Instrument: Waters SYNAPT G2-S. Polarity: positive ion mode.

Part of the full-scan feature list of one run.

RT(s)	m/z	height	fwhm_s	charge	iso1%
33	239.146	9.4e4	17	-	-
33	240.172	2.5e4	20	-	-
36	280.092	6.5e5	9	-	-
36	104.107	2.3e5	14	1	5
36	263.085	8.7e4	9	-	-
36	221.019	8.6e4	9	-	-
36	301.041	7.8e4	9	-	-
36	300.047	6.0e4	9	-	-
36	315.018	3.1e4	9	-	-
39	296.065	8.6e4	12	-	-
39	202.181	4.8e4	12	1	12
39	191.077	3.3e4	17	-	-
45	453.168	2.9e5	9	-	-
45	365.136	1.9e5	366	1	20
45	263.146	1.6e4	26	1	12
48	365.278	3.5e4	12	1	21
48	381.252	2.2e4	12	-	-
51	288.290	5.0e5	9	-	-
51	304.299	6.9e4	12	-	-
57	642.330	6.9e4	29	1	27
57	393.308	1.8e4	14	-	-
57	409.282	1.4e4	14	-	-
62	316.321	6.3e4	14	-	-
62	516.304	1.5e4	14	1	36
65	520.338	6.9e4	14	-	-
65	678.478	1.5e4	9	-	-
68	326.378	3.2e5	9	-	-
68	634.452	2.5e4	12	-	-
77	496.339	6.6e5	12	1	21
77	534.296	9.1e4	12	-	-
77	518.322	9.1e4	12	-	-
77	751.395	6.0e4	9	-	-
77	402.358	2.6e4	20	-	-
80	522.355	1.2e5	12	-	-
80	560.314	2.4e4	12	-	-
80	600.284	1.8e4	34	1	25
83	582.273	1.1e5	34	1	22
91	714.469	1.0e6	11	-	-
94	735.398	3.6e6	11	-	-
97	345.319	3.0e4	17	-	-
100	358.368	3.0e4	12	-	-
103	582.272	6.6e4	41	-	-
106	524.371	3.2e5	12	1	23
106	546.353	3.6e4	12	-	-
106	430.389	2.5e4	20	1	27
109	256.263	1.6e4	12	-	-
138	394.328	1.9e4	15	-	-
158	284.294	1.8e4	12	-	-
213	399.250	1.8e4	353	1	21
219	703.507	4.9e4	168	2	80
222	659.481	6.3e4	160	2	69
222	681.494	5.2e4	186	2	75
222	593.441	4.8e4	159	1	26
222	571.428	3.8e4	130	-	-
222	615.956	3.6e4	159	-	-
222	527.401	1.7e4	156	2	62
225	338.342	4.5e5	102	1	20
225	747.533	2.7e4	137	2	80
225	769.546	1.8e4	134	2	82
228	725.521	3.9e4	133	2	79
228	217.018	2.8e4	151	-	-
231	637.469	6.1e4	163	2	71
231	682.498	1.7e4	160	-	-
231	689.492	1.6e4	305	1	35
236	441.298	9.5e4	162	1	29
236	615.455	5.3e4	160	1	28
236	593.944	3.2e4	163	-	-
236	549.416	2.6e4	165	2	59
236	645.466	2.1e4	276	-	-
236	601.440	1.8e4	305	2	70
239	457.271	5.2e4	191	-	-
239	571.930	2.4e4	130	2	40
239	579.427	1.6e4	273	-	-
245	127.148	1.5e4	142	-	-
254	413.266	1.1e5	267	1	24
254	429.240	5.2e4	267	-	-
257	219.175	2.5e4	14	-	-
271	455.313	1.9e4	162	-	-
280	337.105	2.6e5	366	1	15
286	728.521	1.4e4	17	-	-
294	778.538	4.3e4	11	-	-
294	754.538	3.7e4	11	-	-
297	679.511	3.3e4	17	-	-
300	701.560	4.5e4	9	1	37
300	739.514	2.2e4	9	-	-
300	723.541	1.7e4	12	-	-
303	804.553	5.1e4	12	1	48
303	842.510	2.0e4	12	1	55
306	704.522	3.3e5	9	1	34
306	742.478	9.4e4	9	1	39
306	727.508	1.9e4	9	-	-
312	754.537	3.3e5	9	1	41
312	792.493	1.1e5	9	1	42
318	768.493	1.1e5	17	1	38
323	780.554	6.9e5	11	1	37
323	730.538	4.1e5	17	1	35
323	818.510	1.5e5	11	1	41
323	802.536	7.3e4	11	-	-
323	752.519	5.3e4	20	1	39
323	549.488	2.4e4	11	-	-
323	184.074	1.9e4	29	-	-
329	599.503	1.6e5	12	-	-
329	655.470	1.0e5	12	-	-
329	313.273	2.1e4	12	-	-
335	756.553	6.5e5	9	1	38
335	794.509	1.7e5	9	1	40
335	778.537	8.1e4	9	1	41
338	575.504	8.4e4	9	1	38
338	631.470	2.5e4	12	-	-
338	625.519	2.0e4	12	1	42
341	780.554	2.6e5	12	1	40
341	806.570	1.1e5	12	1	46
341	818.510	7.1e4	12	-	-
341	802.535	3.6e4	12	-	-
341	844.526	3.3e4	12	1	50
341	828.551	1.7e4	9	-	-
344	738.507	1.7e4	9	-	-
355	768.554	3.2e4	9	-	-
358	782.570	2.1e5	15	1	44
358	820.524	5.8e4	12	1	43
358	804.551	2.6e4	12	1	51
364	601.519	2.3e5	9	1	35
364	625.520	4.6e4	9	1	42
364	575.504	3.2e4	12	1	39
364	657.486	2.1e4	12	-	-
364	832.586	1.9e4	9	-	-
367	756.555	6.6e6	12	1	45
367	369.351	5.4e5	12	1	24
367	794.510	5.3e5	12	1	37
367	778.535	3.3e5	9	1	37
367	730.539	6.0e4	12	1	41
370	184.074	1.1e5	20	-	-
370	745.556	2.8e4	12	-	-
373	703.574	1.8e6	14	1	34
373	741.530	4.0e5	14	1	37
373	725.556	3.7e5	14	1	36
381	806.569	4.4e6	14	1	41
381	844.526	6.8e5	14	1	41
381	828.551	4.6e5	14	1	43
384	706.539	1.0e6	14	1	30
384	744.493	1.8e5	14	-	-
390	832.584	1.1e5	12	1	48
390	870.541	3.8e4	12	-	-
390	729.590	2.2e4	15	1	43
390	854.567	1.8e4	12	-	-
396	339.289	2.6e4	20	1	21
399	732.555	1.1e7	12	1	40
399	754.535	1.4e6	9	1	35
399	770.510	1.4e6	9	1	40
399	651.534	9.0e4	12	1	41
399	711.436	6.0e4	9	1	40
399	695.462	4.7e4	20	1	36
399	733.515	3.2e4	23	-	-
399	571.469	1.9e4	20	-	-
402	623.503	7.1e4	11	-	-
405	782.570	2.1e7	14	1	73
405	804.552	2.6e6	14	1	38
405	820.525	2.1e6	14	1	37
405	184.074	7.7e5	14	1	4
405	764.523	1.4e5	11	1	42
405	761.451	7.9e4	14	1	38
405	745.477	7.7e4	14	-	-
405	872.540	4.2e4	14	1	44
405	125.000	2.9e4	14	-	-
405	86.097	2.4e4	17	-	-
405	888.512	1.4e4	11	-	-
413	577.519	2.2e5	14	1	34
413	836.544	2.0e4	14	1	47
413	859.530	1.5e4	14	-	-
416	808.586	1.7e6	12	1	45
416	846.541	2.7e5	12	1	42
416	830.567	1.9e5	12	1	46
416	790.538	2.6e4	12	-	-
422	758.570	1.5e7	12	1	75
422	780.551	2.5e6	12	1	42
422	796.525	2.1e6	12	1	40
422	184.074	8.0e5	12	1	4
422	737.451	7.3e4	12	1	37
422	721.478	6.9e4	12	1	39
422	597.486	6.7e4	12	1	37
422	125.000	2.8e4	12	-	-
422	86.097	2.5e4	12	-	-
422	864.514	1.7e4	15	1	65
422	98.984	1.5e4	15	-	-
422	496.340	1.4e4	12	-	-
425	627.534	3.0e6	12	1	38
425	341.305	2.1e5	12	1	18
425	909.547	1.1e5	12	1	48
425	549.488	3.2e4	12	-	-
425	887.561	1.6e4	20	-	-
425	645.545	1.5e4	17	-	-
428	683.501	1.2e5	12	-	-
428	269.227	2.0e4	23	-	-
431	653.550	2.0e4	14	-	-
434	784.585	2.5e6	14	1	42
434	740.523	9.3e5	11	1	35
434	599.504	5.1e5	11	1	37
434	822.541	4.9e5	14	1	40
434	806.567	3.5e5	14	1	39
434	313.273	8.1e4	11	-	-
434	762.506	7.8e4	11	-	-
434	834.600	2.4e4	14	1	53
434	763.469	1.8e4	14	-	-
438	812.544	3.4e5	11	-	-
438	577.519	5.6e4	14	1	39
438	770.509	1.6e4	14	-	-
441	603.535	6.6e5	11	1	34
441	834.526	4.4e4	14	-	-
444	766.538	2.5e5	12	1	40
444	625.520	1.2e5	12	1	43
444	339.289	3.0e4	12	-	-
444	788.520	2.2e4	12	1	52
451	808.583	8.5e5	12	1	43
451	716.522	1.7e5	12	1	35
451	575.503	1.6e5	12	1	37
451	846.540	1.3e5	12	1	46
451	830.567	9.0e4	12	1	48
454	784.585	1.0e7	12	1	53
454	822.541	1.3e6	12	1	40
454	806.567	1.2e6	12	1	41
454	184.074	1.7e5	12	-	-
454	746.569	1.4e5	12	1	41
454	763.467	5.4e4	12	1	41
454	747.493	3.9e4	12	-	-
454	874.555	2.9e4	12	1	46
457	788.543	3.3e4	12	1	43
463	796.585	5.1e4	20	1	47
463	742.538	2.5e4	14	-	-
463	601.519	2.4e4	17	1	42
463	834.598	2.0e4	17	-	-
467	810.601	3.5e5	14	1	43
467	848.556	8.8e4	14	1	45
467	832.581	3.9e4	14	1	50
467	353.079	3.6e4	93	-	-
467	457.271	2.9e4	93	-	-
470	666.602	1.6e4	84	1	45
473	629.551	2.8e5	12	1	38
473	685.517	1.1e5	12	1	43
476	337.105	2.5e5	93	1	16
476	413.266	6.9e4	93	-	-
476	429.240	3.5e4	93	-	-
479	441.298	4.9e4	93	1	29
483	772.585	6.8e4	12	1	46
483	766.538	3.4e4	15	1	46
483	523.378	2.5e4	12	-	-
483	810.541	2.1e4	12	1	44
483	625.519	2.1e4	15	1	45
483	261.110	1.9e4	93	1	16
492	784.584	6.7e5	14	1	41
492	810.600	3.0e5	14	1	43
492	731.606	2.5e5	14	1	37
492	822.540	1.3e5	23	1	42
492	806.566	7.6e4	14	1	42
492	769.559	7.0e4	11	1	42
492	848.556	6.3e4	14	1	46
492	753.588	5.7e4	14	1	42
492	832.581	3.5e4	14	1	49
492	629.550	3.2e4	14	1	45
492	814.559	1.5e4	14	-	-
496	834.600	9.0e5	14	1	45
496	872.556	1.7e5	14	1	50
496	856.582	9.8e4	14	1	50
502	734.569	1.7e6	12	1	40
502	772.525	3.6e5	12	1	37
502	756.550	2.0e5	12	1	38
502	522.597	4.0e4	82	1	38
502	713.451	1.8e4	12	-	-
514	629.550	4.9e4	12	1	42
518	760.586	1.4e7	14	1	57
518	782.567	2.5e6	14	1	37
518	798.541	2.3e6	14	1	35
518	184.074	5.0e5	14	1	4
518	739.468	7.9e4	14	1	41
518	723.493	6.9e4	14	1	40
518	760.972	5.6e4	11	1	27
518	761.542	3.9e4	14	-	-
518	599.502	3.4e4	14	-	-
518	866.528	2.0e4	14	1	59
518	125.000	1.9e4	14	-	-
518	86.097	1.8e4	14	-	-
518	762.024	1.5e4	14	-	-
521	798.597	1.6e4	17	-	-
525	520.509	2.4e5	14	1	33
525	560.502	2.4e5	14	-	-
525	576.475	1.5e5	11	-	-
525	264.269	3.6e4	14	-	-
531	810.601	1.1e7	12	1	56
531	848.556	1.5e6	12	1	42
531	832.582	1.4e6	12	1	41
531	792.554	8.0e4	12	1	44
531	789.484	5.8e4	15	1	43
531	773.509	4.7e4	12	-	-
531	651.534	3.8e4	12	-	-
531	900.570	2.8e4	12	-	-
534	786.601	1.7e6	15	1	43
534	808.583	1.5e5	15	1	46
537	605.550	1.1e5	12	1	36
540	836.615	5.0e4	12	1	51
540	874.572	1.5e4	12	-	-
543	414.269	1.7e4	34	-	-
554	786.601	1.0e7	14	1	62
554	824.557	4.4e5	14	1	40
554	808.583	3.6e5	14	1	40
554	184.074	1.9e5	14	-	-
554	765.483	2.0e4	14	1	45
557	515.413	9.8e6	14	1	32
557	537.395	4.5e6	14	1	28
557	553.368	3.6e6	14	1	26
557	329.215	1.5e6	14	1	16
557	143.016	5.0e5	14	1	5
557	347.224	1.4e5	14	1	17
557	532.439	1.4e5	14	1	30
557	718.538	6.9e4	14	1	38
557	577.519	6.1e4	14	1	40
557	161.026	5.0e4	14	-	-
557	389.272	3.2e4	14	-	-
560	605.550	2.1e4	24	-	-
560	668.618	2.1e4	70	1	44
566	701.410	5.6e4	18	1	42
566	685.436	4.5e4	18	1	44
569	768.553	6.9e6	12	1	37
569	627.534	3.3e6	12	1	38
569	341.305	5.8e5	12	1	16
569	663.454	5.2e5	12	1	39
569	790.536	4.7e5	12	1	41
569	806.509	1.8e5	12	1	43
569	607.391	1.0e5	12	1	37
569	844.466	7.4e4	12	1	47
569	828.491	7.4e4	12	1	45
569	812.519	5.2e4	12	1	44
569	551.329	5.1e4	15	1	38
569	269.227	3.8e4	12	-	-
569	495.266	1.6e4	15	1	29
572	744.555	1.7e4	15	-	-
592	744.553	1.9e5	12	1	40
592	603.535	1.7e5	12	1	37
592	874.573	3.1e4	15	1	48
592	766.534	2.3e4	12	1	49
592	858.597	1.9e4	12	-	-
595	812.617	2.7e6	12	1	45
595	850.572	5.9e5	12	1	39
595	834.599	3.3e5	12	1	42
595	836.613	1.6e5	12	1	41
595	774.601	4.9e4	12	1	40
595	184.074	3.2e4	12	-	-
595	791.498	1.9e4	12	-	-
595	813.574	1.7e4	15	-	-
604	694.634	1.6e4	78	1	48
621	679.470	2.6e4	18	1	48
636	770.564	1.6e4	14	-	-
636	629.550	1.5e4	14	-	-
641	551.410	1.5e4	14	-	-
647	812.616	1.3e5	15	1	46
647	838.632	4.6e4	12	1	48
647	850.572	4.0e4	15	1	49
647	834.599	1.9e4	15	1	52
650	785.653	2.3e4	15	1	48
650	585.342	1.4e4	12	-	-
653	759.637	4.7e4	15	1	48
653	797.594	2.0e4	15	1	45
653	781.619	1.5e4	15	1	43
656	550.629	3.8e5	64	1	34
659	762.600	5.5e4	12	1	44
659	800.557	1.8e4	12	1	48
673	605.454	3.7e4	17	1	38
673	549.488	3.7e4	17	1	37
673	589.480	3.3e4	17	1	41
673	655.469	2.4e4	17	1	42
673	639.496	1.6e4	17	1	45
676	811.668	8.3e4	15	1	50
676	849.624	2.6e4	15	1	51
676	833.651	2.0e4	15	1	53
682	788.616	2.4e6	12	1	36
682	826.573	3.5e5	15	1	44
682	810.598	2.0e5	12	1	43
682	184.074	3.4e4	15	-	-
682	785.652	2.9e4	15	1	46
682	767.499	1.6e4	15	1	47
694	588.532	5.8e4	14	1	36
694	604.506	5.6e4	14	1	35
694	548.541	3.9e4	14	1	39
705	814.632	1.9e4	15	1	50
714	631.470	3.8e4	15	1	40
714	615.495	3.0e4	15	1	39
714	575.503	2.0e4	18	1	42
720	261.110	2.1e4	393	1	16
734	657.485	2.0e4	26	1	43
734	641.512	1.4e4	26	-	-
737	565.425	1.8e4	15	1	45
807	645.466	2.4e4	180	2	61
807	623.452	2.4e4	241	2	62
807	667.478	2.1e4	239	2	64
807	601.439	1.9e4	254	2	62
807	689.492	1.9e4	248	2	73
807	711.505	1.5e4	160	2	73
810	725.521	4.3e4	35	2	71
810	747.534	3.3e4	35	2	73
810	770.049	1.9e4	35	2	49
810	430.389	1.7e4	306	1	30
810	579.428	1.6e4	296	1	31
